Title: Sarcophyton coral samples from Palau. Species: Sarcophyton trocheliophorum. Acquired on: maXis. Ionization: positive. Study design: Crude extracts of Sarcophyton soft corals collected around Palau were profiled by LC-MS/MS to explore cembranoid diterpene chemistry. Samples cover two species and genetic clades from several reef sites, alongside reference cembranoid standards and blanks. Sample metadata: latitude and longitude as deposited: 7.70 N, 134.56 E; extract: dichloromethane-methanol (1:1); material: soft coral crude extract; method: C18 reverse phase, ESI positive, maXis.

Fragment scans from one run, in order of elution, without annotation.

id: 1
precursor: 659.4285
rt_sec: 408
mzs: [163.049,325.204,339.183,341.196,343.215,355.177,357.192,656.400,657.410,659.429]
intensities: [3,4,4,5,3,3,8,3,17,100]

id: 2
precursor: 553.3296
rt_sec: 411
mzs: [121.072,145.075,157.076,169.076,171.094,183.094,196.103,197.110,211.128,553.331]
intensities: [48,46,46,49,45,43,62,52,100,69]

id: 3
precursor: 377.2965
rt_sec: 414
mzs: [109.033,123.051,179.120,180.123,193.137,359.285,377.296]
intensities: [3,6,100,11,3,3,30]

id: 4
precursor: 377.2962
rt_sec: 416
mzs: [109.033,123.051,179.120,180.123,193.136,321.231,359.284,377.296]
intensities: [5,10,100,12,3,4,3,30]

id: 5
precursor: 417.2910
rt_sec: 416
mzs: [90.004,108.017,336.315,337.317,354.326,355.329,356.334,399.280]
intensities: [3,9,45,8,100,26,2,5]

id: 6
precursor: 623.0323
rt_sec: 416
mzs: [331.944,393.964,413.968,415.966,455.983,475.989,477.985,540.004,558.015,623.032]
intensities: [10,19,11,12,15,16,33,82,27,100]

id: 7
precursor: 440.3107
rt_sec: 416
mzs: [152.042,166.060,194.093,360.315,376.309,377.310,421.262,422.267,425.287,440.311]
intensities: [8,3,2,6,19,6,5,2,2,100]

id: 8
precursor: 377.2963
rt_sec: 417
mzs: [109.033,121.071,123.051,137.068,179.120,180.124,321.231,322.234,359.285,377.296]
intensities: [7,6,77,7,68,7,62,12,10,100]

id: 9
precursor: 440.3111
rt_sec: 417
mzs: [124.007,152.042,211.073,360.314,376.310,377.306,421.262,422.268,425.287,440.311]
intensities: [3,11,6,7,19,7,15,6,3,100]

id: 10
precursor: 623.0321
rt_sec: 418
mzs: [393.963,413.971,415.965,455.981,475.989,477.985,540.003,541.007,558.015,623.032]
intensities: [18,11,12,15,18,34,90,10,25,100]

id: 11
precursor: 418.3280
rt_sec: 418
mzs: [107.055,108.017,123.054,336.316,337.319,354.327,355.329,377.295,399.280,400.283]
intensities: [3,14,3,45,10,100,17,3,28,13]

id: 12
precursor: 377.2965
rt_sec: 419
mzs: [109.034,123.051,124.054,137.068,179.120,303.219,321.231,322.236,359.285,377.296]
intensities: [9,100,8,8,40,7,73,12,8,96]

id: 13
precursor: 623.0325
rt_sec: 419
mzs: [331.944,393.963,413.970,415.966,455.983,475.989,477.986,540.004,558.015,623.032]
intensities: [8,17,10,10,13,15,32,84,25,100]

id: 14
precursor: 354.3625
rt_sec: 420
mzs: [95.053,266.269,280.287,284.281,285.283,293.166,311.179,329.188,336.352,354.363]
intensities: [6,8,5,77,12,6,6,5,17,100]

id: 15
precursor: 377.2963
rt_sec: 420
mzs: [95.052,109.033,123.051,179.120,180.122,311.177,321.230,322.233,359.285,377.296]
intensities: [7,10,74,62,6,8,58,10,11,100]

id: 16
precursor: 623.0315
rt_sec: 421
mzs: [393.963,413.970,415.966,455.982,475.990,477.984,540.004,541.006,558.015,623.032]
intensities: [14,10,10,13,17,30,83,8,25,100]

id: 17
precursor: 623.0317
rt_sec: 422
mzs: [331.942,393.963,413.969,415.965,455.982,475.988,477.985,540.004,558.016,623.031]
intensities: [12,18,11,14,16,19,37,93,31,100]

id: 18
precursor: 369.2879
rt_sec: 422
mzs: [100.076,109.071,121.073,135.056,157.080,180.078,256.282,264.065,317.242,369.287]
intensities: [4,6,4,4,7,5,7,4,4,100]

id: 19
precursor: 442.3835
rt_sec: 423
mzs: [84.993,144.074,145.078,159.093,264.255,383.306,384.313,439.296,440.303,442.384]
intensities: [70,11,4,4,4,19,5,38,19,100]

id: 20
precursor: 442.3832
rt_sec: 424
mzs: [84.993,85.998,95.050,144.075,281.267,383.304,384.310,439.299,440.299,442.383]
intensities: [86,6,5,11,6,14,9,28,16,100]

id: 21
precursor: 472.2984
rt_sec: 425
mzs: [204.966,313.194,315.217,331.203,375.243,412.276,413.279,414.279,469.440,472.298]
intensities: [4,1,4,2,3,69,21,3,2,100]

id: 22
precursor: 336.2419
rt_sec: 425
mzs: [152.081,195.067,224.109,225.113,226.115,336.243]
intensities: [4,6,100,11,2,51]

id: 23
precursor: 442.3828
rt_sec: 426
mzs: [84.993,104.076,105.037,123.086,144.073,171.095,373.206,383.312,439.292,442.382]
intensities: [100,12,8,10,12,10,12,16,16,79]

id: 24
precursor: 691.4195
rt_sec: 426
mzs: [339.183,341.195,355.178,357.191,367.185,371.175,373.191,688.393,689.406,691.415]
intensities: [30,32,83,59,38,69,39,35,62,100]

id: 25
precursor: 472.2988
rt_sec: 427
mzs: [204.967,312.285,315.217,369.347,375.240,412.275,413.277,414.275,469.443,472.298]
intensities: [12,5,4,10,4,82,30,4,5,100]

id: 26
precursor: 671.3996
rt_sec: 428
mzs: [297.172,314.197,339.181,341.194,355.178,356.212,357.212,371.170,669.386,671.395]
intensities: [10,12,19,8,23,100,29,9,11,45]

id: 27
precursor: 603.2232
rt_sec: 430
mzs: [498.201,499.207,500.213,526.196,527.205,528.208,529.195,543.201,544.206,603.223]
intensities: [58,60,28,10,70,28,10,10,11,100]

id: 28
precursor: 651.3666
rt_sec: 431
mzs: [337.166,338.169,343.183,344.187,345.187,349.201,350.204,361.196,362.199,651.376]
intensities: [100,24,46,52,8,37,6,22,21,7]

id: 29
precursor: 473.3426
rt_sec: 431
mzs: [96.996,104.076,119.054,135.053,343.183,344.188,361.194,362.195,412.280,471.322]
intensities: [10,10,10,10,100,35,44,10,21,22]

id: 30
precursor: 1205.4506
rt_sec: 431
mzs: [513.335,527.207,603.223,604.227,605.234,606.241]
intensities: [4,3,100,42,16,5]

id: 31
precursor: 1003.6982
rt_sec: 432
mzs: [349.200,513.336,514.340,515.345,695.523,696.527,921.544,922.545,923.547,1000.605]
intensities: [4,100,27,4,20,11,19,12,6,3]

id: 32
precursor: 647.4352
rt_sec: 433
mzs: [337.166,343.184,344.187,345.189,361.195,362.198,645.429]
intensities: [6,100,23,4,42,9,2]

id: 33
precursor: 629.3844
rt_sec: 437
mzs: [163.050,175.053,177.068,217.103,251.165,269.176,279.161,297.172,298.175,315.184]
intensities: [100,16,23,17,15,20,15,51,15,38]

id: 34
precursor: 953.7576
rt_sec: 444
mzs: [75.007,85.066,93.021,133.021,327.314,345.326,346.329,347.333,423.341,499.356]
intensities: [5,2,21,3,6,100,23,3,5,2]

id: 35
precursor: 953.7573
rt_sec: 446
mzs: [93.022,127.120,345.325,346.329,424.315,477.231,499.356,553.254,554.259,555.261]
intensities: [10,9,87,16,41,7,14,100,37,5]

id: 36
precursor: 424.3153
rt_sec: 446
mzs: [136.046,150.062,178.097,206.130,220.148,346.297,360.314,361.318,409.292,424.315]
intensities: [7,6,3,2,3,1,15,3,2,100]

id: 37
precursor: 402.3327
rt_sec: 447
mzs: [108.016,338.331,339.333,340.339]
intensities: [12,100,21,2]

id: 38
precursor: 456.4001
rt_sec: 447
mzs: [84.993,85.997,95.051,144.075,295.284,392.803,397.323,398.327,454.286,456.399]
intensities: [67,3,2,9,2,3,14,4,1,100]

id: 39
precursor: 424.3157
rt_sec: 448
mzs: [136.045,150.064,206.130,220.150,290.231,360.315,361.319,409.294,422.302,424.315]
intensities: [5,6,2,4,2,16,3,2,3,100]

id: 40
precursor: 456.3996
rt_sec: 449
mzs: [84.993,85.996,109.071,144.076,295.287,296.287,397.322,398.327,456.400]
intensities: [67,4,1,12,3,2,16,5,100]

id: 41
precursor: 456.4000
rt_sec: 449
mzs: [84.993,85.996,95.051,144.076,295.288,397.322,398.326,456.399]
intensities: [84,4,2,15,4,16,5,100]

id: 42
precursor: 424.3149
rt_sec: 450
mzs: [136.044,147.090,150.063,171.094,220.148,360.313,361.316,409.296,422.298,424.315]
intensities: [9,3,5,3,4,11,3,4,4,100]

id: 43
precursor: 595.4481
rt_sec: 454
mzs: [133.073,181.085,297.177,309.206,310.209,311.221,312.225,592.394,593.276,593.413]
intensities: [5,4,4,100,25,32,6,4,12,9]

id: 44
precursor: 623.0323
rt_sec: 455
mzs: [331.942,393.963,413.970,415.965,455.981,475.990,477.983,540.004,558.015,623.032]
intensities: [9,17,10,11,14,17,26,77,24,100]

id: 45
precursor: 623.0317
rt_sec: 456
mzs: [393.963,413.969,415.965,455.982,475.987,477.984,540.004,541.006,558.015,623.032]
intensities: [18,10,11,17,15,33,86,12,31,100]

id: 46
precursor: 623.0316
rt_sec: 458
mzs: [351.949,393.962,413.971,415.964,455.981,475.990,477.985,540.003,558.015,623.032]
intensities: [8,17,11,11,16,17,30,81,25,100]

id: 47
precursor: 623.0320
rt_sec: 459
mzs: [331.942,393.963,413.970,415.965,455.982,475.989,477.985,540.004,558.014,623.033]
intensities: [12,19,13,13,17,19,35,94,29,100]

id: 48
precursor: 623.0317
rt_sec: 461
mzs: [331.943,393.963,413.969,415.965,455.982,475.988,477.985,540.004,558.014,623.032]
intensities: [8,16,12,12,16,16,32,77,28,100]

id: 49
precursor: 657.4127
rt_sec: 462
mzs: [338.173,339.181,340.188,341.197,342.204,355.178,356.183,357.193,655.400,657.411]
intensities: [10,34,14,28,13,30,12,29,100,78]

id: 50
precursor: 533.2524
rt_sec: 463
mzs: [471.247,481.257,500.218,501.225,505.264,515.241,516.244,517.248,518.226,533.251]
intensities: [5,5,11,5,8,100,36,5,6,92]

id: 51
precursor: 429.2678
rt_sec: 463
mzs: [107.054,121.070,134.067,155.056,159.091,279.195,411.320,427.195,427.323,429.267]
intensities: [5,7,6,6,8,5,5,7,13,100]

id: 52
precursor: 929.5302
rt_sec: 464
mzs: [451.254,566.550,653.317,654.320,679.335,680.329,767.474,768.470,927.581,929.530]
intensities: [1,1,7,3,4,1,2,1,1,100]

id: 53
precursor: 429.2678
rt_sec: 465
mzs: [105.037,107.054,109.070,119.054,145.074,185.108,196.103,318.160,427.327,429.267]
intensities: [8,7,9,11,10,9,7,13,26,100]

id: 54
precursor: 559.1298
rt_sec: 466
mzs: [223.045,225.038,227.019,286.991,299.052,301.047,356.061,357.059,457.286,559.129]
intensities: [3,2,2,3,2,2,2,4,3,100]

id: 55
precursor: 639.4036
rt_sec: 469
mzs: [186.043,324.194,325.200,338.174,339.180,340.185,355.176,357.196,637.400,639.403]
intensities: [9,44,20,98,43,9,7,6,11,100]

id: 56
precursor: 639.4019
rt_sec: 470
mzs: [186.045,323.187,324.194,325.200,326.206,338.173,339.181,340.186,637.390,639.402]
intensities: [8,4,33,16,5,100,61,13,7,76]

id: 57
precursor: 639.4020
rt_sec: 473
mzs: [323.183,324.192,325.198,338.175,339.180,340.184,357.190,500.486,637.392,639.403]
intensities: [6,21,13,100,43,10,5,4,8,52]

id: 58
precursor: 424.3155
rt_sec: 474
mzs: [81.034,105.040,119.054,154.984,169.046,173.073,173.109,191.083,360.315,424.316]
intensities: [6,6,5,5,11,8,7,5,15,100]

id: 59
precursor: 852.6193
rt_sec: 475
mzs: [85.066,184.051,428.308,667.602,668.608,669.608,848.599,849.594,850.606,850.679]
intensities: [5,73,6,100,53,12,8,25,17,8]

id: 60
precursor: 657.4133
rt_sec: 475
mzs: [337.165,339.182,340.188,341.196,343.214,355.177,357.194,373.189,655.399,657.415]
intensities: [10,40,9,16,13,34,28,13,51,100]

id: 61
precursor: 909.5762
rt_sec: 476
mzs: [459.304,460.307,473.251,501.239,849.552,851.565,905.529,906.537,907.536,909.577]
intensities: [20,5,4,6,7,4,9,17,8,100]

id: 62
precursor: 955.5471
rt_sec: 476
mzs: [333.231,486.252,517.271,639.401,679.331,680.338,681.339,793.493,794.493,955.546]
intensities: [1,1,1,1,10,3,1,1,1,100]

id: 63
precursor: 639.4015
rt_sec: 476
mzs: [324.195,325.199,337.166,338.174,339.180,340.186,341.199,355.174,637.396,639.401]
intensities: [51,20,17,100,73,12,14,13,18,77]

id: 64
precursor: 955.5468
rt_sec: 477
mzs: [679.333,680.336,681.337,793.494,794.495,955.546]
intensities: [11,4,1,1,1,100]

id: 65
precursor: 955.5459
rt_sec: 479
mzs: [307.216,541.369,653.318,654.318,655.323,679.328,705.350,706.345,793.491,955.546]
intensities: [1,1,6,2,1,1,2,1,2,100]

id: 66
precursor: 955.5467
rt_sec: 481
mzs: [541.369,542.371,653.317,654.321,655.323,705.351,706.358,793.495,953.573,955.547]
intensities: [9,2,7,3,1,3,2,2,1,100]

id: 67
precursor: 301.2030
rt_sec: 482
mzs: [105.037,107.054,119.055,121.071,131.057,133.072,145.075,149.069,159.091,175.088]
intensities: [67,68,64,57,69,51,73,58,84,100]

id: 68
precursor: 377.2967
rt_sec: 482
mzs: [95.052,109.032,119.055,123.051,135.052,179.120,180.124,321.231,359.291,377.295]
intensities: [3,5,3,13,4,100,10,8,3,38]

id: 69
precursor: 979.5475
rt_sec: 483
mzs: [541.367,659.421,660.433,677.318,678.326,705.357,706.352,977.582,977.641,979.546]
intensities: [2,2,2,8,2,6,2,2,2,100]

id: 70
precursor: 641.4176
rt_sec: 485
mzs: [324.194,325.200,338.174,339.181,355.181,357.193,387.206,638.410,639.403,641.419]
intensities: [7,6,41,19,11,16,7,9,25,100]

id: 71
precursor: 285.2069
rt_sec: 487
mzs: [81.034,105.037,107.053,119.055,133.072,145.074,157.075,159.092,171.093,175.088]
intensities: [40,45,83,59,79,100,55,77,47,59]

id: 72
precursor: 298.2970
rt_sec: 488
mzs: [105.038,107.054,119.055,131.056,145.075,149.072,159.093,171.092,175.090,298.298]
intensities: [26,43,26,25,22,23,29,20,43,100]

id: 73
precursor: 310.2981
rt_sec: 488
mzs: [72.007,114.061,128.078,142.095,156.114,170.131,184.146,198.165,256.246,310.298]
intensities: [35,23,16,12,15,5,7,6,11,100]

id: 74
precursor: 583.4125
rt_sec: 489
mzs: [121.071,133.074,147.090,157.075,161.107,173.110,185.109,241.178,297.193,581.415]
intensities: [73,100,82,69,68,75,78,77,87,69]

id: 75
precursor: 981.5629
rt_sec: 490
mzs: [333.234,517.275,679.334,680.337,681.340,705.346,706.341,819.507,820.517,981.562]
intensities: [1,1,8,3,1,3,1,1,1,100]

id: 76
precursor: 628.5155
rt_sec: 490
mzs: [84.993,144.074,145.022,151.123,169.136,339.178,625.036,625.420,626.421,628.515]
intensities: [14,5,12,9,9,5,5,13,8,100]

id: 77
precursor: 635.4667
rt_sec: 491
mzs: [121.070,133.073,161.107,187.125,201.143,285.207,333.231,334.233,359.247,635.466]
intensities: [30,29,44,24,30,30,100,24,26,87]

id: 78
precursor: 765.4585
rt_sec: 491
mzs: [104.074,184.051,489.242,490.246,517.276,518.273,519.281,762.553,763.493,765.458]
intensities: [1,3,16,5,13,3,1,2,4,100]

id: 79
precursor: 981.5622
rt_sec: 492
mzs: [333.231,517.276,679.332,680.334,681.336,705.349,706.349,819.510,820.510,981.562]
intensities: [1,1,8,3,1,4,1,1,1,100]

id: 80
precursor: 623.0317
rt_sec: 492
mzs: [393.962,413.970,415.965,455.983,475.990,477.985,540.004,541.006,558.015,623.032]
intensities: [16,11,10,14,17,30,85,10,25,100]

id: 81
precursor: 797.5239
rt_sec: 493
mzs: [119.053,131.057,145.074,175.124,184.051,201.143,267.193,285.204,333.233,359.245]
intensities: [11,11,15,11,100,13,11,10,68,10]

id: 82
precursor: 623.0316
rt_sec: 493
mzs: [331.944,393.964,413.969,415.966,455.983,475.990,477.985,540.004,558.015,623.032]
intensities: [9,18,12,12,15,17,30,81,27,100]

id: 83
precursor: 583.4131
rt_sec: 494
mzs: [145.074,157.075,171.093,173.108,183.094,185.110,197.112,199.126,209.112,221.115]
intensities: [87,100,86,69,80,63,55,53,73,51]

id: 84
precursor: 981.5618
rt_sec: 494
mzs: [328.186,339.178,679.334,680.332,705.346,706.346,979.552,979.600,979.675,981.563]
intensities: [2,2,7,5,4,2,3,3,2,100]

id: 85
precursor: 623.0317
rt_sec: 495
mzs: [393.963,413.970,415.965,455.981,475.989,477.985,540.003,541.006,558.015,623.032]
intensities: [19,11,12,18,16,32,86,11,28,100]

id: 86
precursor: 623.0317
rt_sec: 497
mzs: [393.962,413.969,415.965,455.983,475.988,477.985,540.004,541.004,558.014,623.032]
intensities: [16,10,9,15,15,25,73,8,22,100]

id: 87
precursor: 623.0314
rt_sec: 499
mzs: [393.962,413.970,415.965,455.981,475.990,477.984,540.003,541.006,558.016,623.032]
intensities: [19,10,10,16,16,32,80,10,30,100]

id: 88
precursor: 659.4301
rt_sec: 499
mzs: [339.181,341.197,343.214,355.177,356.183,357.194,371.174,656.423,657.414,659.429]
intensities: [6,6,5,16,4,6,6,7,15,100]

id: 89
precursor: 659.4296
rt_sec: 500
mzs: [339.181,341.197,343.213,355.178,357.194,371.170,638.410,656.416,657.417,659.429]
intensities: [5,3,2,4,3,2,2,5,10,100]

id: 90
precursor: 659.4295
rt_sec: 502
mzs: [325.200,327.217,339.182,341.196,355.178,357.195,371.171,656.413,657.414,659.429]
intensities: [6,5,11,7,10,10,8,10,28,100]

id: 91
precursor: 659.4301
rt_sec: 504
mzs: [339.182,341.197,343.212,355.178,357.194,371.172,373.190,656.424,657.413,659.429]
intensities: [26,26,14,31,25,15,13,16,80,100]

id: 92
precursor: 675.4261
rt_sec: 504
mzs: [339.181,341.198,343.214,355.178,357.193,371.174,373.191,672.403,673.411,675.424]
intensities: [44,50,21,28,24,27,20,21,43,100]

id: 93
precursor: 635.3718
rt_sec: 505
mzs: [321.169,322.177,337.166,338.170,339.179,632.412,633.422,635.371]
intensities: [6,2,100,24,4,4,5,12]

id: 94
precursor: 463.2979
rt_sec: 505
mzs: [141.028,163.126,172.989,184.986,207.012,223.048,299.048,351.168,353.175,463.297]
intensities: [3,3,3,3,2,3,2,21,2,100]

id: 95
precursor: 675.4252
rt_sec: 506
mzs: [339.180,341.199,343.215,355.177,357.195,359.209,371.175,672.396,673.454,675.426]
intensities: [38,42,22,17,26,15,37,16,47,100]

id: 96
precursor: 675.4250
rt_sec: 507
mzs: [339.182,340.189,341.197,343.214,355.178,357.194,371.175,672.399,673.463,675.424]
intensities: [81,35,70,42,45,32,34,26,100,95]

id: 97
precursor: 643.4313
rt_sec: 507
mzs: [260.221,334.298,339.180,357.194,498.462,499.466,516.475,517.480,641.419,643.435]
intensities: [46,21,31,33,77,31,100,46,58,99]

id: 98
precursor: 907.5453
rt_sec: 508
mzs: [207.977,313.263,314.264,651.301,652.304,659.363,660.369,661.369,745.497,907.546]
intensities: [1,1,1,3,2,8,2,1,2,100]

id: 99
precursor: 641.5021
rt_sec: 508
mzs: [260.222,334.299,338.175,339.182,355.177,498.464,499.469,516.474,517.478,639.407]
intensities: [27,18,25,12,15,72,29,100,35,13]

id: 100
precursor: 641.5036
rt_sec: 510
mzs: [109.069,260.223,334.299,338.175,339.180,498.462,499.466,516.474,517.478,639.408]
intensities: [13,39,22,36,20,80,31,100,37,18]
